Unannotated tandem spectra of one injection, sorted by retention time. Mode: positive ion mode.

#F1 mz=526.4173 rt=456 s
327.1998:100 226.9532:43 334.9267:19 526.4246:19 283.1723:16 281.9066:10 288.9152:10 395.0055:10 469.3676:9 268.8898:9 352.9047:9 228.9646:9 430.9301:8 523.6046:8 474.8057:8 434.8549:7 428.8654:7 387.1543:7 475.2461:7 244.9143:7 270.9530:7 388.9908:7 391.8673:6 432.9264:6 265.8847:6 218.9578:6 356.9613:6 365.9500:6

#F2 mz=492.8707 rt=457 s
288.9196:100 226.9477:34 405.9399:26 394.9978:18 490.3494:17 216.9232:17 327.0098:15 466.0091:15 329.8214:15 415.9319:13 311.9254:13 427.1615:13 244.9162:12 371.8922:12 256.9796:12 249.0975:11 294.8335:11 314.1789:11 332.1496:11 381.8563:11 266.9066:11 296.0412:11 425.8886:11 451.2946:11 204.9112:11 355.1001:11 226.9668:10 261.8936:10

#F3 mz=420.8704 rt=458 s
216.9238:100 226.9551:86 239.1437:68 355.0071:49 288.9214:48 300.9165:38 324.9565:38 350.8982:31 230.8903:24 268.9612:24 372.0162:24 322.9601:23 395.9202:22 303.9287:21 354.8550:21 323.8575:20 201.1508:20 306.0005:20 341.2022:20 385.8842:20 220.9329:19 298.9402:19 326.6956:19 365.1013:19 218.9239:18 247.1684:18 217.9307:18 224.1643:18

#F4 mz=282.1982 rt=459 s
280.0949:100 202.0528:60 199.0548:51 205.0186:33 224.8639:31 233.0750:28 252.1826:28 255.9499:28 213.1773:26 222.1245:26 251.1360:26 267.1242:26 204.1143:25 211.1261:25 211.9543:25 213.0745:25 220.0601:25 267.2218:24 213.1081:22 249.1990:22 196.9674:21 202.0724:21 250.1738:21 272.9880:21 196.9201:19 232.0735:19 236.0925:19 247.2094:18

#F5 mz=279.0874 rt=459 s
201.0454:100 219.0588:62 219.0711:37 205.0189:27 203.0681:24 203.0021:21 208.8855:19 195.0023:13 205.0095:13 206.0434:12 216.9465:12 252.9708:11 202.0463:11 217.0660:11 201.0813:10 209.1334:10 238.0487:10 249.1338:10 263.1908:10 200.0732:9 199.9996:9 218.0278:8 235.1596:8 212.0033:8 210.9793:8 217.1585:8 264.0955:8 220.0396:7

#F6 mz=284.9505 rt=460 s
251.1772:100 253.1072:63 233.0914:56 214.9624:51 244.9617:51 251.0608:51 249.1845:49 255.0128:49 197.1350:47 242.1951:47 213.0902:46 206.1225:44 226.2133:44 210.0819:42 247.2431:42 269.2249:39 198.9597:37 270.2784:35 269.2048:33 207.8757:32 234.2215:32 269.2726:30 283.1265:28 217.9646:19

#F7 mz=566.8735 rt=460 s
226.9522:100 362.9254:50 430.9146:31 294.9397:19 225.0559:13 371.2424:10 227.9500:10 232.9097:10 371.2276:9 430.8312:8 262.9171:8 373.1206:7 203.0697:7 256.9722:7 288.9272:7 401.8851:6 493.8934:6 456.8988:6 254.9762:6 429.9471:6 378.8985:5 430.8553:5 530.8631:5 362.9692:5 431.9226:5 297.0350:5 455.8356:5 260.1598:5

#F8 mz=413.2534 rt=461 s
226.9489:100 327.0693:83 197.1264:71 343.2213:64 411.3667:54 384.9726:51 301.1396:48 246.1443:46 344.1407:39 227.1560:38 313.9456:38 348.2564:37 344.9619:36 221.9261:35 246.9447:35 394.3287:35 220.9807:33 278.8899:33 300.9338:33 314.8494:33 345.0785:33 231.2417:32 251.9517:32 253.9115:32 408.9093:32 289.8788:31 314.9635:31 341.9547:31

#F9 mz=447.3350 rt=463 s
226.9498:100 331.9214:42 242.9237:39 307.2107:37 445.3631:37 287.9039:35 243.9349:34 249.1845:33 403.8823:31 281.0388:30 210.9659:29 244.9856:29 422.8695:29 225.0843:28 289.9257:28 330.8925:27 341.0721:27 441.0511:27 254.8833:26 267.1242:26 284.9557:26 309.2815:26 285.9178:25 286.9359:25 398.8925:25 202.9220:24 254.9810:24 260.9159:24

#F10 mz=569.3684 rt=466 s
226.9519:100 362.9241:34 226.9756:19 371.2333:18 198.9566:14 270.9529:13 288.9252:11 200.9467:10 430.9059:10 372.2231:9 450.9269:8 265.0493:8 300.8929:8 425.8973:8 361.0266:7 388.9098:7 322.9589:7 431.9618:7 294.8666:7 210.9437:7 553.4339:6 339.9479:6 368.8787:6 501.1696:6 479.3496:5 434.9780:5 244.0904:5 366.8350:5

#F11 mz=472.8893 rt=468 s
200.9500:100 226.9491:47 336.9257:27 272.9374:20 267.1022:20 225.0543:19 200.9712:19 413.2719:14 428.7829:13 201.9484:13 288.9230:12 335.9153:12 362.9721:12 267.0016:12 275.9807:12 360.0326:12 270.9659:11 433.8569:11 243.9565:11 275.8916:11 301.7497:11 379.9711:11 226.8861:11 333.9543:11 200.1274:10 289.1000:10 385.0397:10 416.0225:10

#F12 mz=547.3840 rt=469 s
305.1361:100 226.9481:26 323.1474:20 306.1425:13 305.1571:10 211.0213:9 336.8042:7 365.2006:7 225.0505:6 330.8120:6 381.0162:5 489.3492:5 265.0508:5 467.8285:5 399.0380:5 503.8552:5 218.9161:5 388.9077:5 220.9327:4 283.9664:4 342.9292:4 322.8788:4 419.3770:4

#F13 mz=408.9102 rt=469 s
195.1243:100 272.9466:65 226.0546:30 406.3270:24 338.8942:20 262.9100:18 225.0452:17 357.0398:17 270.9684:16 225.0573:16 226.9507:16 212.8891:16 226.9621:15 299.9362:14 339.0255:14 340.1201:14 198.9532:14 311.0366:14 390.2876:14 200.9490:13 235.1572:13 339.0446:13 341.8783:13 276.8791:13 293.1117:13 338.9720:13 361.3350:12 209.2020:12

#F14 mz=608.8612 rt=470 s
226.9520:100 200.9508:84 336.9297:61 242.9235:37 404.9103:37 426.9125:26 243.9466:22 281.9031:20 472.8113:20 336.9519:20 472.9098:20 247.0361:19 408.9217:19 379.0289:18 430.9082:18 495.7969:15 232.0782:14 337.1268:14 593.1884:14 288.9282:14 498.8864:14 226.9023:13 308.8536:13 472.8830:13 475.0092:13 307.9101:13 337.8344:13 368.8784:13

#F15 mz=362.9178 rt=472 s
226.9537:100 226.8953:22 226.9784:19 268.2237:17 273.1828:16 204.0465:16 265.0417:16 336.8924:15 234.9061:14 291.1128:14 199.9174:13 214.0880:13 225.9118:13 251.0511:12 327.2603:12 231.9313:12 244.9569:12 265.9022:12 296.9901:12 218.8672:11 336.9233:11 293.0436:11 239.0204:10 252.8808:10 292.8575:10 296.9585:10 361.0848:10 228.9244:9

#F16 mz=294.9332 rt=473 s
226.9513:100 226.9345:40 225.0527:32 240.9877:26 221.1127:24 250.9128:22 232.9278:21 226.0637:19 234.8921:19 236.9376:19 277.2281:19 203.0724:18 197.1264:17 199.1087:17 220.9375:17 226.9691:17 226.9876:17 242.9413:17 293.1851:17 275.9196:16 203.1073:15 277.0702:15 201.0748:14 244.8946:14 226.8953:13 226.0522:13 236.9871:11 200.8144:11

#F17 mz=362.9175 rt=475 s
226.9502:100 225.0503:34 276.8740:21 323.9529:21 225.0687:18 305.2453:16 248.8680:15 332.2919:15 205.9819:14 226.0522:14 288.1819:14 261.8589:13 225.9187:13 226.9830:13 292.9466:12 307.0672:12 307.0860:12 297.2276:12 316.8926:12 338.0201:12 244.9018:12 286.0110:12 283.0544:11 359.2661:11 235.1338:10 295.9358:10 305.9577:10 336.9402:10

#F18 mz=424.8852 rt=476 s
245.1164:100 239.1460:28 288.9175:23 288.9066:20 239.1623:14 220.9335:14 355.0121:13 331.9274:12 226.9521:11 246.1256:11 195.1242:9 245.1634:8 357.9339:8 289.9239:8 225.0545:8 357.1425:6 219.0303:5 232.9138:5 238.9494:5 218.9442:5 358.9152:5 396.8954:5 329.9242:5 226.9830:5 249.0685:5 263.9662:5 280.1030:5 303.1233:5

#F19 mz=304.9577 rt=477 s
245.1139:100 222.9604:36 235.0774:22 240.9769:20 225.0246:19 303.1740:18 241.1409:17 246.1371:16 222.9398:16 287.1045:16 200.9902:15 250.1593:15 294.9991:15 197.1372:15 242.0736:15 303.3099:15 198.8884:14 259.0154:14 201.9484:13 227.1883:13 245.1390:13 231.2184:13 285.2581:13 267.1242:12 287.1590:12 297.0482:11 225.9026:11 271.0037:9

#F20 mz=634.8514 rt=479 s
226.9505:100 362.9295:37 430.9122:31 288.9219:13 430.8500:12 226.9822:12 430.8935:10 302.9039:9 218.9180:9 566.8305:9 242.9240:9 430.9602:9 498.8571:9 226.0736:8 320.9389:8 252.9943:8 451.0085:8 452.9763:8 498.9071:7 362.9698:7 361.0222:7 284.7051:7 507.9312:7 227.9550:6 566.8984:6 376.9663:6 402.0140:6 515.7322:6

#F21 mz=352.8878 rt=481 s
338.3411:100 195.8785:42 254.8910:42 305.0346:40 255.9777:38 254.9755:36 280.0901:31 286.9178:31 309.9440:31 321.1607:30 229.2094:27 227.1421:27 255.9156:27 208.8877:26 219.0847:26 244.8683:26 273.0310:26 310.9475:25 203.8782:24 204.9418:24 232.9628:24 257.1440:24 225.9832:23 226.8953:23 215.9038:22 322.1114:22 209.1002:22 266.8891:22

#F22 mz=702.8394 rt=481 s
226.9499:100 430.9111:20 362.9255:11 216.9218:10 256.9676:8 320.9574:8 429.0177:8 372.8384:6 434.9520:6 371.1723:6 578.8448:6 582.4716:6 432.8423:5 519.8699:5 319.9465:5 221.9330:5 386.7990:5 428.0193:5 638.0997:5 235.0188:5 324.1331:5 343.2496:5 436.8721:5 477.8092:5 699.5681:5 224.8776:4 288.9568:4 456.9479:4

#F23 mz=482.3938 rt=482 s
283.1768:100 226.9503:30 452.9355:21 387.9929:20 283.2032:19 345.0813:15 437.0385:15 465.3666:14 225.0533:12 221.1315:12 355.9170:10 397.9758:10 218.8740:9 252.2264:9 413.9176:9 429.3696:9 284.1732:9 319.9493:9 280.9183:9 307.1423:9 325.8882:9 280.8977:8 342.9547:8 374.9924:8 433.3915:8 479.2826:8 346.2539:8 387.0127:8

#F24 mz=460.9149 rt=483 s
198.9588:100 226.9566:72 256.9697:34 376.1091:34 225.0613:32 317.8935:31 266.9541:30 197.1307:28 342.9094:28 255.9720:27 298.1309:27 376.9039:26 281.0414:25 310.8557:25 335.9070:25 415.8757:25 194.9360:25 325.2143:25 224.0795:24 322.9051:24 370.9924:24 377.1357:24 447.4233:24 459.3135:24 262.9201:23 441.3051:23 212.9695:22 288.9282:22

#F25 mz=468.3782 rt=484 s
283.1751:100 330.9060:53 303.9219:41 353.9095:39 205.0734:34 200.9552:31 348.8080:23 355.8931:23 281.8992:22 262.9574:21 241.0244:20 285.2285:19 207.0246:18 304.1450:18 305.9362:18 452.2577:18 413.3727:17 434.0100:17 197.8858:17 259.8932:17 290.2177:17 380.9116:17 414.7963:17 427.8768:17 466.3050:17 216.9533:16 236.9824:16 377.8555:16

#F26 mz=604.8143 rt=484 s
226.9521:100 225.0476:52 200.9535:42 398.8913:30 203.0684:28 227.9520:22 366.9046:22 336.9244:21 284.9664:20 381.7887:20 472.9018:20 534.8723:20 423.8874:19 534.0125:19 440.9979:18 536.8560:18 265.0392:17 535.9026:17 288.9167:17 274.9404:16 334.9117:16 590.8351:16 404.9187:15 242.9413:14 349.2770:14 225.0797:14 268.9889:14 412.9496:14

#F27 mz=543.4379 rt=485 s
226.9523:100 336.9295:39 294.9491:30 305.1378:29 200.9508:26 272.9495:23 272.9449:22 328.2126:22 408.8845:15 489.7982:15 340.9315:15 471.8129:15 285.0067:12 408.9201:12 350.9528:12 288.9174:12 354.9588:12 262.9217:11 304.9644:11 216.9206:10 225.0558:10 195.1220:9 379.0198:9 199.1476:8 267.0417:8 431.9364:8 271.1877:8 282.8767:8

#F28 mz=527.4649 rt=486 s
327.1983:100 226.9500:63 198.9523:44 200.9536:41 283.1791:38 340.9436:38 270.9759:29 256.9610:27 312.9374:27 373.0135:26 220.9352:26 458.8569:23 333.0331:22 355.2596:22 290.8230:21 257.2397:20 478.2108:20 284.1732:19 255.0299:18 256.0356:18 252.9016:18 269.9488:18 369.9612:18 244.9952:17 303.8247:17 384.9496:17 258.9883:17 331.9292:17

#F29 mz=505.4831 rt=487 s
226.9545:100 198.9606:57 204.9231:49 288.9307:45 216.9127:40 298.9752:36 301.0048:36 368.9519:34 312.0336:30 439.1500:30 282.9643:28 246.9471:27 264.9470:27 368.8813:27 423.9090:27 346.9265:26 359.9541:26 321.9216:25 395.3599:25 433.6943:25 275.0507:24 339.8999:24 258.9637:23 284.9634:23 324.8914:23 472.4903:23 214.9310:22 228.0913:22

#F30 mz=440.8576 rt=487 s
239.1517:100 220.9305:47 304.8919:43 306.8483:43 304.9602:41 371.1619:38 238.9068:38 236.9784:33 225.0599:31 382.1645:31 412.9749:31 420.9138:31 292.9990:30 325.0064:30 385.8722:30 305.0346:29 339.1129:28 221.9968:26 274.8053:26 308.8859:26 343.9704:26 304.9303:25 322.8858:25 195.1412:24 210.0243:23 223.1067:23 226.9553:23 240.1768:23

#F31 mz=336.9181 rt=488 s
225.0537:100 267.9956:32 294.3106:30 305.9229:29 224.9052:28 277.2383:27 256.9305:26 245.1174:25 199.1152:23 200.9793:23 236.9188:23 279.0484:23 303.0567:23 248.9695:22 266.8891:22 274.8730:22 304.2571:22 213.8797:21 267.1042:21 194.8655:20 240.2337:20 303.2592:20 320.9303:20 335.0462:20 209.8890:19 218.8650:19 250.8983:19 253.9676:19

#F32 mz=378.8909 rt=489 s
195.1237:100 250.0889:97 337.9724:56 333.0374:45 226.8943:39 270.1651:31 298.8751:30 211.0215:29 298.1705:28 284.9298:27 216.9240:25 222.8643:24 209.8845:23 224.0314:23 329.0823:22 339.2398:22 348.8480:22 338.9861:21 252.0513:21 254.9933:21 266.8616:21 377.2308:21 225.0544:20 225.0935:20 271.9924:20 297.2381:20 300.9153:20 318.9342:20

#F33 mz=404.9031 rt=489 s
200.9511:100 377.9565:29 308.9499:27 339.1440:18 357.0460:18 255.2133:17 338.9945:17 252.9270:17 330.8564:17 330.9232:17 374.9153:15 197.1329:15 208.9386:15 278.9768:15 335.8116:15 224.9167:14 329.8686:14 360.3289:14 371.2076:14 295.9279:13 199.8914:13 375.8437:13 225.0498:12 246.9976:12 250.9274:12 301.9597:12 379.8727:12 198.9618:12

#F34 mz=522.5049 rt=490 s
263.2390:100 226.9548:76 245.2302:34 220.9278:31 270.3264:31 503.3034:31 263.3014:30 288.9202:30 406.9092:28 264.2367:28 270.9572:28 204.9613:27 226.0523:27 482.8550:25 304.9680:22 480.6811:22 353.2161:21 492.8937:21 463.8531:21 479.8367:21 325.9656:20 348.0165:20 480.1309:19 481.8162:19 505.5382:19 265.2411:18 275.9120:18 319.8808:18

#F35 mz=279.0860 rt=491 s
201.0458:100 219.0552:60 202.0463:33 219.0668:30 236.0347:30 219.0777:29 220.0353:21 205.0198:19 218.0233:14 203.0877:13 198.9921:13 222.9352:13 262.2083:13 257.9178:12 233.1591:11 249.3078:11 205.0777:11 263.1386:11 199.1519:10 195.9975:9 202.9983:9 236.1560:9 220.0623:9 243.0654:8 250.1980:8 247.2406:7 263.0691:7 233.0773:6

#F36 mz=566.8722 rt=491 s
226.9518:100 362.9169:33 362.9338:23 225.0538:19 430.9217:15 294.9359:13 361.0306:11 404.9200:9 294.9584:7 228.9556:7 254.9727:7 385.9478:7 363.9297:7 376.9166:6 430.8617:6 309.2842:5 456.9038:5 198.9559:5 371.2225:5 295.9439:5 270.9718:5 405.8737:5 488.9932:5 322.9738:5 226.9899:4 311.9456:4 355.8996:4

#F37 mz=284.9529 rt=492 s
244.9039:100 283.1342:100 219.1413:61 200.9121:60 224.0795:53 227.1790:51 228.2439:51 283.2914:49 194.9958:46 245.9162:46 245.9498:42 213.0209:40 215.9825:37 198.0474:32 219.0688:26 227.1606:26 233.8749:25 252.0878:25 261.7920:25 242.0879:23

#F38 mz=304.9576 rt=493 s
245.1166:100 219.9443:32 264.2299:27 209.1312:27 255.1840:26 289.1833:26 265.9396:25 202.1333:23 221.9238:23 245.1486:23 207.9662:22 227.1721:22 260.0043:22 248.9695:21 279.0382:19 261.9480:18 285.1986:17 258.8652:15 263.0840:14 229.1607:13 245.9642:12 299.8991:11 238.1763:10 211.0727:9 279.9646:8 284.0494:8

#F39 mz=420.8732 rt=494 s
226.9532:100 216.9240:64 262.8929:17 341.2644:16 395.0049:14 239.1558:13 200.9576:11 322.9518:11 359.7741:11 306.8607:11 337.8625:11 344.1379:11 259.1682:11 294.0979:11 281.0620:10 309.0877:10 265.0442:10 274.9948:10 323.9154:10 342.9434:10 399.8377:10 218.0165:10 222.8712:10 326.8672:10 202.8893:9 216.1040:9 234.9085:9 241.9665:9

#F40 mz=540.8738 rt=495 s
336.9256:100 327.2009:79 200.9506:76 226.9534:53 225.0500:29 198.9581:20 268.9446:17 495.8702:17 216.9228:14 334.7775:12 267.0992:12 406.8280:12 336.8189:12 350.9304:12 404.8886:11 344.9012:10 262.9237:10 337.9822:10 527.4791:9 426.9073:9 511.9084:9 327.2216:8 438.9126:8 278.8899:8 294.9544:8 337.8784:8 383.0418:8 268.9302:7

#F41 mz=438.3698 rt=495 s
239.1477:100 240.1520:50 232.9076:39 226.9521:36 301.2048:31 300.8920:30 381.9434:24 304.8964:21 421.3473:15 409.9326:12 202.0572:12 262.1438:11 265.9521:11 324.9300:11 205.0427:10 298.9270:10 355.2068:10 200.0472:10 321.8826:10 421.4070:10 195.0108:9 273.2688:9 420.3549:9 218.0098:9 310.9502:9 346.6642:9 372.1668:9 377.9031:9

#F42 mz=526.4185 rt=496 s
226.9532:100 327.2006:82 198.9567:19 256.9571:18 392.9937:16 433.8250:16 526.4217:15 469.3306:14 303.8887:14 401.8662:14 438.8741:14 221.1414:14 480.8675:14 315.8470:13 466.8935:12 471.7881:12 496.7944:12 327.2410:11 337.0104:10 290.9326:10 322.9546:10 398.1437:10 317.7952:10 282.8896:9 387.0549:9 262.9201:9 330.8695:9 361.8974:9

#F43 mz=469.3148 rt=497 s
226.9518:100 283.1807:69 284.1844:51 413.2637:35 335.0217:30 304.9544:24 262.9449:23 270.9570:21 262.9282:20 200.9511:19 220.9319:17 285.1831:17 340.9506:16 245.1150:16 287.0682:15 290.9222:15 353.8982:15 409.1229:15 425.8780:15 241.2051:15 260.8961:15 262.8779:15 294.9234:15 305.9175:15 332.9452:14 204.9550:14 325.8053:14 376.2859:13

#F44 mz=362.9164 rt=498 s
226.9489:100 294.8749:29 225.0558:19 323.9570:19 226.9785:15 238.8974:13 301.1490:12 237.9755:11 279.9595:11 264.9495:11 195.2032:9 201.1226:9 205.1238:9 225.8980:9 333.0178:9 247.0337:9 253.1462:9 295.9964:9 333.2804:9 218.8672:9 328.3024:9 227.0683:8 253.0755:8 335.1919:8 361.2593:8 227.9573:8 309.2546:8 321.0125:8

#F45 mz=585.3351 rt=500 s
226.9496:100 232.9043:35 371.2281:35 227.9536:32 198.9576:27 430.8426:24 491.9120:22 585.3432:21 382.9288:21 294.9784:20 379.8928:20 326.9019:20 331.9236:18 399.1783:18 444.8954:18 200.9521:17 247.0344:16 226.9678:15 428.9826:15 519.8007:15 523.7601:15 432.8657:15 480.9966:15 496.9476:15 473.8322:14 370.9511:14 200.9706:13 283.0544:13

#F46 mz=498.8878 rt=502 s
226.9501:100 283.1741:14 225.0487:14 226.9795:10 331.9292:8 228.9529:8 370.8980:7 384.8578:6 429.9334:6 237.2157:5 362.9182:5 226.0499:5 327.1978:5 401.9548:5

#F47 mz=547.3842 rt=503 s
305.1365:100 323.1498:40 226.9526:32 306.1376:13 211.0261:10 324.1537:9 216.9240:7 200.9525:5 466.8737:5 361.0297:5 362.9212:5 198.9599:5 306.1620:4 452.9142:4 452.9695:4 479.2413:4 230.9741:4 452.9546:4

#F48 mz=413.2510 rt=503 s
226.9501:100 278.8925:85 195.1198:76 342.8777:71 301.1397:69 220.9427:68 226.9620:62 288.8268:59 204.9418:53 341.9972:50 282.1923:47 341.7029:47 379.2881:47 271.1624:46 227.0683:44 346.8866:44 197.0856:43 299.9442:43 319.2651:43 321.1305:43 339.2708:43 363.0071:43 298.8502:41 365.3734:41 221.2061:40 234.9483:40 314.9255:40 346.0916:40

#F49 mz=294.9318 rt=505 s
226.9512:100 225.0485:25 226.0607:20 225.0604:20 199.0892:19 214.1037:15 239.1151:15 252.9270:14 264.2622:13 281.0440:13 232.1551:13 227.0429:12 221.1173:11 275.2208:11 217.1585:11 227.9526:11 268.9738:11 293.2218:11 203.0703:10 267.1442:10 277.7321:10 282.8896:10 203.0812:9 204.0968:9 203.1117:9 249.0999:8 276.1078:8 282.1743:6

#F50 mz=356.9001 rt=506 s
220.9325:100 240.9793:44 321.3156:39 288.9230:32 340.3580:24 296.9347:23 305.0334:22 220.9534:21 287.2083:19 299.1467:19 355.1405:19 196.9588:17 207.0841:17 271.0440:17 290.9248:17 195.1284:16 196.9180:16 226.9737:16 349.3829:16 248.0669:15 247.1251:15 324.9493:15 326.2420:15 197.9203:14 238.9471:14 338.3410:14 301.2393:14 196.9738:13

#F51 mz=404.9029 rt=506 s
200.9517:100 225.0452:28 226.9565:27 225.0599:26 221.7528:22 312.8670:21 363.9264:21 202.0028:21 258.9760:21 353.1988:21 394.0187:21 217.1179:20 288.9933:20 357.0355:20 388.2182:20 204.9112:19 232.9605:19 323.0096:18 326.1204:18 319.0244:18 339.0396:18 352.9572:18 402.3547:18 267.9204:17 275.8484:17 281.9043:17 354.9299:17 356.9255:17
